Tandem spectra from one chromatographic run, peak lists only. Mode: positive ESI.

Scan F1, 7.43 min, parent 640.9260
- Large [> 15 %]: 198.1872 226.1804 283.2005 299.1705 354.2711 356.1911 382.2686 441.2798 467.3211 568.3823

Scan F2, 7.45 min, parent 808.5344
- Large [> 15 %]: 184.0751 599.5026 621.4729
- Small [≤ 15 %]: 180.1400 185.0792 313.2741 352.1505 491.3720 600.5082 622.4774

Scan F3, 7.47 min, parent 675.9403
- Large [> 15 %]: 212.1653 269.1864 299.1714 340.2581 368.2532 369.2572 453.3058 469.2757 510.3275 581.3641

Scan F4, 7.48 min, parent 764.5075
- Large [> 15 %]: 184.0751 185.0786 282.1808 479.3717
- Small [≤ 15 %]: 239.2352 313.2723 477.3971 480.3745 493.3887 571.4713

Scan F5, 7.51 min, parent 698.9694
- Large [> 15 %]: 212.1656 256.2027 269.1862 340.2584 368.2534 369.2574 453.3067 454.3089 455.2609 554.3664

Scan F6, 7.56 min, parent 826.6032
- Large [> 15 %]: 184.0756 236.1505 512.3580 514.3718 678.4579 680.4724 758.5955 774.5889 775.5928 790.5836

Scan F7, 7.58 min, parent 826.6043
- Large [> 15 %]: 184.0752 236.1497 402.2485 498.3763 512.3555 514.3705 678.4573 758.5906 774.5865 775.5905

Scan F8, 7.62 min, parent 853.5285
- Large [> 15 %]: 184.0757 395.2393 481.2769 581.3651 853.5302
- Small [≤ 15 %]: 295.1530 483.2918 582.3694 667.4014 669.4143

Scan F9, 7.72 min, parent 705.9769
- Large [> 15 %]: 184.0742 212.1653 269.1861 270.2175 340.2586 368.2533 369.2575 453.3052 469.2754 568.3806

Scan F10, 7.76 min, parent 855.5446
- Large [> 15 %]: 395.2394 483.2920 581.3647 855.5452
- Small [≤ 15 %]: 209.1166 297.1687 484.2958 582.3701 669.4202 670.4177

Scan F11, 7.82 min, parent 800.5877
- Large [> 15 %]: 184.0754 236.1503 474.3776 475.3810 628.4775 666.4935 732.5766 733.5812 748.5726 749.5772

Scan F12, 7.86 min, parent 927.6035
- Large [> 15 %]: 184.0760 555.3524 581.3656 927.6060
- Small [≤ 15 %]: 369.2236 395.2399 453.3056 556.3558 741.4691 872.5637

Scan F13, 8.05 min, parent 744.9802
- Large [> 15 %]: 184.0754 198.1869 226.1807 283.2016 382.2679 467.3228 573.4870 603.5330 604.5383 605.5458

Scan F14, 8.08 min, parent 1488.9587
- Large [> 15 %]: 184.0739 507.4093 573.4869 574.4939 589.4807 674.4021 1488.9545
- Small [≤ 15 %]: 508.4112 751.4758 758.4926

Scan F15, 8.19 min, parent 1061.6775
- Large [> 15 %]: 901.5686 933.5500 973.5873 1061.6776
- Small [≤ 15 %]: 571.3567 589.3370 613.3359 629.3645 773.4459 974.5891

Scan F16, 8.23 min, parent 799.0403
- Large [> 15 %]: 184.0750 212.1654 269.1859 270.2173 340.2581 368.2532 453.3054 454.3085 568.3802 751.4705

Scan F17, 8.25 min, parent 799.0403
- Large [> 15 %]: 184.0748 368.2536 453.3061 568.3810
- Small [≤ 15 %]: 212.1664 269.1870 270.2178 340.2587 454.3115 782.5703

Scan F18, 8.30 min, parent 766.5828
- Large [> 15 %]: 236.1504 418.3289 472.3621 474.3778 512.3582 732.5760 733.5829 748.5718 749.5759 750.5850

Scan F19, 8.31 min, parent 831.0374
- Large [> 15 %]: 184.0755 212.1653 269.1861 340.2593 368.2536 369.2567 453.3065 454.3103 521.8347 522.3354

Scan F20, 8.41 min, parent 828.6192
- Large [> 15 %]: 184.0753 236.1499 269.1856 368.2545 453.3055 502.4110 668.5109 760.6072 776.6041 777.6121

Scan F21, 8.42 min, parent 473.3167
- Large [> 15 %]: 249.0677 305.1297 361.1910 362.1952
- Small [≤ 15 %]: 250.0717 306.1335 417.2541 418.2560

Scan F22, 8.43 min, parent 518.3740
- Large [> 15 %]: 305.1295 361.1918 362.1951 417.2544
- Small [≤ 15 %]: 249.0684 306.1324 363.2000 418.2579 473.3174 474.3199

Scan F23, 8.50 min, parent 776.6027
- Large [> 15 %]: 184.0752 496.3632 498.3780 758.5927 759.5964
- Small [≤ 15 %]: 236.1495 497.3678 499.3840 601.5193 760.6003

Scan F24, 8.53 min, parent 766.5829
- Large [> 15 %]: 236.1499 456.3675 474.3783 475.3810 510.3412 640.4777 732.5776 733.5817 748.5724 749.5759

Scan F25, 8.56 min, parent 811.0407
- Large [> 15 %]: 184.0756 212.1660 269.1853 270.2167 340.2589 368.2528 453.3060 454.3083 666.4157 751.4697

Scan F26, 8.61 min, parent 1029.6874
- Large [> 15 %]: 335.2182 781.4905 811.5676 853.5106 854.5149 923.5876 941.5986 942.6017 943.5987 1029.6858

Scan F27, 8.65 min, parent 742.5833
- Large [> 15 %]: 236.1500 474.3773 475.3817 486.3419 640.4786 708.5767 709.5804 724.5730 725.5756 742.5823

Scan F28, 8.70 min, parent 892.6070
- Large [> 15 %]: 212.1653 269.1870 270.2176 368.2528 453.3063 454.3080 568.3798 751.4694
- Small [≤ 15 %]: 369.2550 666.4174

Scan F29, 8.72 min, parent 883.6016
- Large [> 15 %]: 212.1653 269.1869 270.2160 368.2547 453.3058 454.3123 568.3819 666.4142 751.4741
- Small [≤ 15 %]: 286.2352

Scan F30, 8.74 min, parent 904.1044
- Large [> 15 %]: 269.1880 270.2188 368.2556 453.3086 454.3118 567.3537 666.4195 751.4753 752.4805
- Small [≤ 15 %]: 568.3811

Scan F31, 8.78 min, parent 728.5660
- Large [> 15 %]: 184.0755 259.2435 272.2580 276.2681 277.2705 337.2722 474.3770 708.5803 709.5807
- Small [≤ 15 %]: 368.3174

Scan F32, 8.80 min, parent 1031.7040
- Large [> 15 %]: 629.3662 943.6131 944.6157 1031.7062
- Small [≤ 15 %]: 389.2274 405.2246 588.3586 755.4862 783.5041 903.5814

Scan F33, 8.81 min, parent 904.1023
- Large [> 15 %]: 269.1853 270.2191 368.2534 369.2578 453.3046 454.3058 467.3210 666.4174 751.4718 752.4705

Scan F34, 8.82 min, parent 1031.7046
- Large [> 15 %]: 589.3380 629.3688 653.3724 741.4589 755.4728 783.5033 901.5706 943.6189 944.6197 1031.7034

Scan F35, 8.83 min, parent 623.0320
- Large [> 15 %]: 393.9697 413.9764 415.9727 455.9865 475.9941 477.9895 540.0061 558.0144 620.7070 623.0322

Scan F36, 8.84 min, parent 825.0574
- Large [> 15 %]: 184.0738 268.2267 269.1889 270.2196 340.2578 368.2546 453.3047 454.3034 666.4208 751.4633

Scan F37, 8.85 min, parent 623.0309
- Large [> 15 %]: 393.9693 413.9777 415.9744 455.9875 475.9939 477.9898 540.0065 558.0170 620.7042 623.0325

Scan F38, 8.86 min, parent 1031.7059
- Large [> 15 %]: 333.1985 589.3334 629.3645 743.4735 744.4750 903.5839 904.5805 943.6206 1029.6774 1031.7029

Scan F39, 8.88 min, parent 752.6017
- Large [> 15 %]: 236.1505 474.3780 475.3819 496.3619 734.5941 735.5964 750.5896
- Small [≤ 15 %]: 456.3681 512.3549 736.6025

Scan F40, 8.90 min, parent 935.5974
- Large [> 15 %]: 368.2553 453.3079 666.4166 751.4706 935.5970
- Small [≤ 15 %]: 270.2168 454.3094 467.3211 567.3463 752.4734

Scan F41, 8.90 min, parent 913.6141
- Large [> 15 %]: 212.1649 270.2163 368.2544 369.2552 382.2722 453.3055 454.3100 467.3236 568.3782 751.4730

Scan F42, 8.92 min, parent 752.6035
- Large [> 15 %]: 474.3782 734.5956 735.5988 750.5912
- Small [≤ 15 %]: 236.1493 456.3673 475.3813 496.3637 497.3661 736.6017

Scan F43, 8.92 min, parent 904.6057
- Large [> 15 %]: 269.1881 270.2166 286.2373 368.2547 453.3061 454.3109 567.3516 666.4149 751.4714 752.4755

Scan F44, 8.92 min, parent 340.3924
- Large [> 15 %]: 340.3921
- Small [≤ 15 %]: 95.0923 97.1060 102.0946 121.1076 144.1360 298.3447 320.3392 337.9510 338.3390

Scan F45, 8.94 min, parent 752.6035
- Large [> 15 %]: 474.3780 734.5920 735.5953
- Small [≤ 15 %]: 236.1503 456.3697 475.3803 478.3510 496.3611 736.5989 750.5884

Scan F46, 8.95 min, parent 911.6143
- Large [> 15 %]: 270.2169 283.2015 286.2367 382.2681 467.3217 468.3243 581.3658 680.4341 765.4877 766.4899

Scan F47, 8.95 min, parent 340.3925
- Large [> 15 %]: 340.3926
- Small [≤ 15 %]: 110.0961 116.1018 139.1183 267.0604 284.3344 298.3471 299.3490 338.3379 338.3724

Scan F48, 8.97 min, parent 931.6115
- Large [> 15 %]: 226.1815 283.2014 368.2537 382.2684 453.3055 467.3221 468.3239 536.6115 680.4329 765.4893

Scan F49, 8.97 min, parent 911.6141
- Large [> 15 %]: 270.2178 286.2390 368.2504 382.2701 453.3070 467.3212 468.3255 581.3671 680.4329 765.4910

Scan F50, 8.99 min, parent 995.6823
- Large [> 15 %]: 269.1856 340.2559 368.2561 374.2160 453.3054 567.3469 666.4191 869.5782 907.5840 995.6807

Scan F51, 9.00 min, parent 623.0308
- Large [> 15 %]: 393.9703 455.9866 475.9931 477.9890 540.0063 558.0169 620.7062 623.0339
- Small [≤ 15 %]: 331.9560 413.9763

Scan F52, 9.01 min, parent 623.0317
- Large [> 15 %]: 331.9540 393.9689 415.9738 455.9849 475.9939 477.9893 540.0059 558.0155 620.7061 623.0308

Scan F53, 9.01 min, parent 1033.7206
- Large [> 15 %]: 405.2208 589.3351 743.4752 769.4899 873.6056 903.5872 904.5857 1033.7205
- Small [≤ 15 %]: 368.2544 453.3075

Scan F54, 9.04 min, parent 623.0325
- Large [> 15 %]: 393.9677 455.9867 475.9919 477.9884 540.0048 558.0166 620.7060 623.0309
- Small [≤ 15 %]: 415.9696 541.0114

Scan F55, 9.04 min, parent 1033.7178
- Large [> 15 %]: 368.2555 453.3050 617.3687 629.3697 641.3634 743.4763 873.6102 903.5804 904.5924 1033.7229

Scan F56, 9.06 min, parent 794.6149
- Large [> 15 %]: 184.0752 236.1500 498.3763 500.3940 501.3976 512.3581 760.6092 761.6134 776.6065 777.6049

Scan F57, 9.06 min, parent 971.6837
- Large [> 15 %]: 335.2179 368.2541 453.3027 669.4005 781.4894 795.5056 865.5779 883.5900 884.5945 971.6858

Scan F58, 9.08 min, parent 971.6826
- Large [> 15 %]: 557.3484 629.3682 669.3986 739.4757 757.4861 781.4901 851.5641 883.5952 884.5942 971.6865

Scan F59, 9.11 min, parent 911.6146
- Large [> 15 %]: 270.2188 283.1979 286.2354 382.2681 383.2713 467.3197 468.3220 581.3645 680.4286 765.4870

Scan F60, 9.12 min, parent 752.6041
- Large [> 15 %]: 474.3774 496.3630 734.5927 735.5956
- Small [≤ 15 %]: 184.0755 236.1501 456.3666 475.3809 478.3496 736.5969

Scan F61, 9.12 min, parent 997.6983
- Large [> 15 %]: 335.2169 368.2526 453.3088 669.3929 821.5174 822.5227 891.5935 909.6081 910.6114 997.6969

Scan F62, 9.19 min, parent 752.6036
- Large [> 15 %]: 474.3775 496.3618 734.5934 735.5975
- Small [≤ 15 %]: 184.0752 236.1496 456.3674 475.3817 478.3515 736.5987

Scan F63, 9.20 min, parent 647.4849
- Large [> 15 %]: 207.0999 263.1231 519.3633 520.3690
- Small [≤ 15 %]: 313.2721 335.1452 335.2546 521.3774 559.3900 647.4855

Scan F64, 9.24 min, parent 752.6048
- Large [> 15 %]: 474.3781 496.3629 734.5934 735.5960
- Small [≤ 15 %]: 184.0755 236.1497 276.2688 456.3696 475.3820 736.5987

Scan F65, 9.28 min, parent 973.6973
- Large [> 15 %]: 405.2290 605.3627 629.3658 699.4425 717.4554 755.4689 756.4794 885.6081 886.6111 973.7003

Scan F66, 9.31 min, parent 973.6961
- Large [> 15 %]: 589.3301 629.3611 659.4457 741.4526 755.4671 783.4998 845.5676 885.6108 886.6168 973.6949

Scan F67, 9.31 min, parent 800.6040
- Large [> 15 %]: 159.1202 184.0744 377.3178 378.3217 393.3108 800.6051
- Small [≤ 15 %]: 157.1045 173.0982 253.1948 379.3270

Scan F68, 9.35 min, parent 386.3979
- Large [> 15 %]: 282.3150 284.3318 285.3358 300.3253 368.3883
- Small [≤ 15 %]: 283.3192 301.3295 338.3739 369.3948

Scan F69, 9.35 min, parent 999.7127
- Large [> 15 %]: 269.1849 270.2184 368.2522 453.3072 454.3109 567.3485 781.4935 911.6198 912.6291 999.7117

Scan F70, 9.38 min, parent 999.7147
- Large [> 15 %]: 368.2535 453.3070 629.3666 669.3949 685.4598 739.4772 757.4910 911.6225 912.6295 999.7161

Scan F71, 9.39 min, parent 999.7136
- Large [> 15 %]: 445.2564 605.3625 629.3695 757.4916 781.4889 783.4980 871.5977 911.6262 912.6220 999.7156

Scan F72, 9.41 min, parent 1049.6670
- Large [> 15 %]: 453.3064 751.4717 1049.6628
- Small [≤ 15 %]: 368.2525 369.2567 454.3092 567.3549 666.4224 667.4226 752.4721

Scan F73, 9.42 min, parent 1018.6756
- Large [> 15 %]: 269.1881 368.2536 453.3073 454.3082 567.3504 666.4185 751.4743 752.4779
- Small [≤ 15 %]: 270.2184 667.4214

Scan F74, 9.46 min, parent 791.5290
- Large [> 15 %]: 184.0762 500.3966 535.2886 791.5309
- Small [≤ 15 %]: 236.1460 511.2867 615.4996 666.4993 760.6080 776.6110

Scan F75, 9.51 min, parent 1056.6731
- Large [> 15 %]: 368.2532 382.2676 453.3084 467.3196 468.3249 581.3670 751.4717 765.4839 766.4893 1056.6754

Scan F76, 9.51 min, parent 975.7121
- Large [> 15 %]: 389.2263 405.2255 547.3262 565.3364 687.4811 813.5844 845.5920 846.5820 973.6995 975.7164

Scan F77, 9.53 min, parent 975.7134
- Large [> 15 %]: 589.3341 743.4766 813.5798 827.5697 845.5809 846.5851 873.6113 975.7109
- Small [≤ 15 %]: 501.3440 973.6876

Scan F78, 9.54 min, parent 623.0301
- Large [> 15 %]: 393.9705 413.9731 455.9871 477.9919 540.0080 558.0175 620.7053 623.0309
- Small [≤ 15 %]: 415.9706 541.0122

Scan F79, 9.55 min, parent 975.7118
- Large [> 15 %]: 571.3159 589.3353 590.3419 687.4795 743.4725 827.5630 845.5793 846.5700 873.6166 975.7126

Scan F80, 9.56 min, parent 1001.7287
- Large [> 15 %]: 181.0470 265.1371 281.1356 335.2274 365.2331 382.2682 445.2589 913.6392 914.6447 1001.7333

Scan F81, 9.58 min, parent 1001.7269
- Large [> 15 %]: 181.0505 253.0680 265.1399 281.1359 517.3536 629.3690 729.4871 913.6367 914.6411 1001.7256

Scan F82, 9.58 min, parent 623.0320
- Large [> 15 %]: 331.9557 393.9671 413.9766 455.9904 475.9916 477.9866 540.0023 558.0111 620.7030 623.0272

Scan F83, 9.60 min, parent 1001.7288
- Large [> 15 %]: 405.2285 629.3644 699.4448 783.5054 853.5869 871.5934 872.5946 913.6394 914.6500 1001.7242

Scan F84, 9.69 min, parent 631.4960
- Large [> 15 %]: 418.2502 474.3115 475.3142 530.3743 531.3774 586.4352 587.4380
- Small [≤ 15 %]: 419.2496 476.3170 532.3747

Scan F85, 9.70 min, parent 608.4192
- Large [> 15 %]: 606.6549 608.4167
- Small [≤ 15 %]: 267.2684 296.3280 323.3311 324.3311 340.3873 352.3929 353.3966 591.6445

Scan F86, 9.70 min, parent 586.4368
- Large [> 15 %]: 418.2502 474.3109 475.3168 530.3765
- Small [≤ 15 %]: 362.1829 419.2557 476.3131 531.3836 584.4946 586.4338

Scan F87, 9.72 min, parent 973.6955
- Large [> 15 %]: 333.2032 377.2636 701.4996 725.5017 811.6086 813.5894 814.5950 885.6098 886.5992 973.7052

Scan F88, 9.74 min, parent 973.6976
- Large [> 15 %]: 335.2196 715.5154 725.4973 795.5702 813.5914 827.6017 867.6025 885.6106 886.6121 973.7032

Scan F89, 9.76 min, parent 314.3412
- Large [> 15 %]: 282.3154 283.3171
- Small [≤ 15 %]: 100.1171 198.2281 226.2521 227.2587 240.2726 244.2614 268.2949 314.3434

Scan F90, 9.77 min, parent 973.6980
- Large [> 15 %]: 661.4610 701.5018 702.5037 725.4962 813.5810 814.5829 827.6003 885.6110 886.6173 973.7007

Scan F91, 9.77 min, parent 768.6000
- Large [> 15 %]: 236.1485 474.3780 475.3793 640.4802 641.4807 734.5905 735.5974 736.6055 750.5929 752.6021

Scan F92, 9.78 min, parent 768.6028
- Large [> 15 %]: 236.1504 377.3164 474.3784 475.3834 640.4790 734.5965 736.6064 750.5877 751.5908 752.6026

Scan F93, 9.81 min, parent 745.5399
- Large [> 15 %]: 335.2175 433.3064 434.3087 745.5379
- Small [≤ 15 %]: 184.0736 333.1996 336.2240 435.3161 600.5090 727.5288

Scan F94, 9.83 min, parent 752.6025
- Large [> 15 %]: 474.3784 475.3773 496.3586 734.5934 735.5990 750.5881
- Small [≤ 15 %]: 184.0769 236.1512 456.3718 736.6008

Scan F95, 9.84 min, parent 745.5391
- Large [> 15 %]: 109.1082 184.0773 333.2071 335.2160 433.3030 434.3120 743.5116 745.5314
- Small [≤ 15 %]: 505.3235 617.4087

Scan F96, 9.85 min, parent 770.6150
- Large [> 15 %]: 236.1509 456.3675 474.3776 475.3807 640.4767 734.5923 736.6057 737.6067 750.5881 752.6047

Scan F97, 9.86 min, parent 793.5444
- Large [> 15 %]: 537.3033 793.5468
- Small [≤ 15 %]: 184.0736 236.1468 500.3940 511.2875 538.3054 617.5107 666.4880 776.5999

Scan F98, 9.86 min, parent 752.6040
- Large [> 15 %]: 236.1493 474.3787 475.3802 496.3637 734.5947 735.5970 736.5947 750.5876
- Small [≤ 15 %]: 456.3703 752.5960

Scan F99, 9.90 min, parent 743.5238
- Large [> 15 %]: 335.2195 433.3077 434.3117 599.5043 655.4311 657.4413
- Small [≤ 15 %]: 431.2917 617.4229 656.4308 743.5300

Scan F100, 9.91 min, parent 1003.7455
- Large [> 15 %]: 389.2295 589.3313 590.3411 687.4820 731.4830 743.4752 744.4713 873.6116 874.6171 1003.7471

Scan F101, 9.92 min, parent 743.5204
- Large [> 15 %]: 247.1327 335.2170 377.3171 431.2898 433.3056 434.3098 655.4334 656.4370 657.4492 743.5190

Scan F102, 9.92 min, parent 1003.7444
- Large [> 15 %]: 589.3378 590.3362 687.4847 719.4700 743.4696 744.4720 855.6033 873.6097 874.6030 1003.7457

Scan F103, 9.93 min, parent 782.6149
- Large [> 15 %]: 184.0756 236.1495 488.3927 489.3954 748.6097 764.6035 765.6107
- Small [≤ 15 %]: 470.3801 512.3640 694.5201

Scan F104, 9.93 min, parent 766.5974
- Large [> 15 %]: 236.1504 249.1611 250.1707 375.3027 376.3082 377.3164 474.3762 640.4746 736.6028 752.6047

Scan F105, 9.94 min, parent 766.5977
- Large [> 15 %]: 236.1512 249.1652 251.1801 375.3037 376.3074 474.3788 640.4776 734.5942 736.6051 752.6047

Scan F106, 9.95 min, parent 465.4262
- Large [> 15 %]: 465.4258
- Small [≤ 15 %]: 140.1145 211.2002 214.2537 297.2354 326.3241 338.3907 369.1997 463.4196

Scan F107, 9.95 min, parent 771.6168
- Large [> 15 %]: 236.1497 456.3678 474.3774 475.3819 640.4789 641.4764 736.6062 737.6130 752.6031 753.6007

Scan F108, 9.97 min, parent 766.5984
- Large [> 15 %]: 236.1476 249.1651 251.1824 375.3026 376.3079 474.3777 640.4755 734.5948 736.6119 752.5978

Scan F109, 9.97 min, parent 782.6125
- Large [> 15 %]: 184.0757 236.1516 488.3937 489.3943 748.6042 764.6116 765.6074
- Small [≤ 15 %]: 470.3821 749.6163 766.6096

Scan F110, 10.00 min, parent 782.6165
- Large [> 15 %]: 184.0753 236.1495 488.3912 489.4019 512.3584 748.6113 749.6095 764.6094 765.6077
- Small [≤ 15 %]: 654.4940

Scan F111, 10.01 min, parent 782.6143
- Large [> 15 %]: 184.0761 236.1482 488.3956 748.6143 749.6133 764.6096 765.6062
- Small [≤ 15 %]: 470.3821 489.3901 654.4958

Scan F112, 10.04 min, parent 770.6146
- Large [> 15 %]: 236.1505 456.3670 474.3783 475.3826 640.4771 641.4810 736.6091 737.6153 752.6033 753.6041

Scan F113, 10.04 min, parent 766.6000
- Large [> 15 %]: 236.1508 375.3006 456.3663 474.3766 640.4792 734.5892 736.6104 750.5883 752.6104
- Small [≤ 15 %]: 514.3748

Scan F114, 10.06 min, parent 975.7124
- Large [> 15 %]: 477.3538 575.4108 645.4700 661.4673 673.4633 813.6137 815.5831 816.5897 845.5780 975.7131

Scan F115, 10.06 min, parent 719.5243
- Large [> 15 %]: 157.1020 433.3077 434.3089 617.4152 717.4954 719.5239
- Small [≤ 15 %]: 207.0972 307.1678 493.3239 505.3331

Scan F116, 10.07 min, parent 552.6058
- Large [> 15 %]: 267.2650 296.3304 297.3313 356.3860 550.6225 552.6011
- Small [≤ 15 %]: 268.3037 272.2885 300.3295 324.3593

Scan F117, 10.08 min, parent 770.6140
- Large [> 15 %]: 236.1511 456.3674 474.3769 475.3810 514.3726 640.4778 736.6098 737.6113 752.6001 753.6123

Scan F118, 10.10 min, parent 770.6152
- Large [> 15 %]: 236.1488 332.1715 456.3712 474.3767 475.3832 640.4803 736.6097 737.6043 752.6038 753.6055

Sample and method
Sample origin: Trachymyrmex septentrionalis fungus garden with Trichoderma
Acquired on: impact
Material: fungus garden
Extract: dichloromethane-methanol 2:1
Dataset: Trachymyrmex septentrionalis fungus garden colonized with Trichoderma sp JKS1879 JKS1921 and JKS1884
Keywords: Fungus garden, Trichoderma
Repository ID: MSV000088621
